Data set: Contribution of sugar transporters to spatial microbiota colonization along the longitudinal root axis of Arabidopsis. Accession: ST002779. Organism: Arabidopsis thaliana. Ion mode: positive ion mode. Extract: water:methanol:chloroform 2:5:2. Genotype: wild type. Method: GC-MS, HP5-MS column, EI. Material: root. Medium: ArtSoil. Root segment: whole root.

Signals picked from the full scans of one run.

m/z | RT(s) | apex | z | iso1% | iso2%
307.159 | 788 | 6.6e4 | 1 | 26 | 14
189.077 | 788 | 6.4e4 | 1 | 22 | -
117.048 | 788 | 5.4e4 | - | - | -
204.101 | 788 | 5.4e4 | - | - | -
149.055 | 788 | 4.3e4 | - | - | -
74.047 | 788 | 4.2e4 | - | - | -
332.167 | 788 | 4.0e4 | 1 | 32 | 15
171.078 | 803 | 1.3e5 | 1 | 18 | -
243.099 | 803 | 1.1e5 | 1 | 22 | 12
217.096 | 803 | 7.6e4 | 1 | 21 | 10
292.136 | 803 | 7.2e4 | 1 | 30 | 13
333.139 | 804 | 6.2e4 | 1 | 32 | -
357.115 | 805 | 4.5e4 | 1 | 28 | 13
299.073 | 805 | 4.7e4 | 1 | 26 | 13
156.086 | 806 | 2.2e6 | 1 | 15 | 5
155.101 | 806 | 5.4e5 | - | - | -
245.152 | 806 | 4.4e5 | 1 | 22 | 8
75.029 | 806 | 3.6e5 | - | - | -
203.116 | 806 | 2.7e5 | - | - | -
347.166 | 806 | 1.7e5 | 1 | 29 | 15
229.120 | 806 | 1.4e5 | - | - | -
139.069 | 806 | 1.2e5 | - | - | -
131.075 | 806 | 1.1e5 | - | - | -
128.088 | 806 | 1.0e5 | - | - | -
116.053 | 806 | 8.6e4 | - | - | -
173.111 | 806 | 6.9e4 | - | - | -
145.092 | 806 | 6.8e4 | - | - | -
230.113 | 806 | 6.4e4 | - | - | -
130.069 | 806 | 6.3e4 | - | - | -
114.074 | 806 | 6.2e4 | - | - | -
362.189 | 806 | 6.2e4 | 1 | 30 | 14
100.058 | 806 | 5.7e4 | - | - | -
301.160 | 806 | 5.7e4 | - | - | -
204.115 | 806 | 5.6e4 | - | - | -
142.068 | 806 | 4.8e4 | - | - | -
188.093 | 806 | 4.8e4 | - | - | -
273.145 | 806 | 4.6e4 | - | - | -
74.048 | 806 | 1.5e5 | - | - | -
73.048 | 807 | 1.6e6 | - | - | -
147.067 | 807 | 7.8e5 | - | - | -
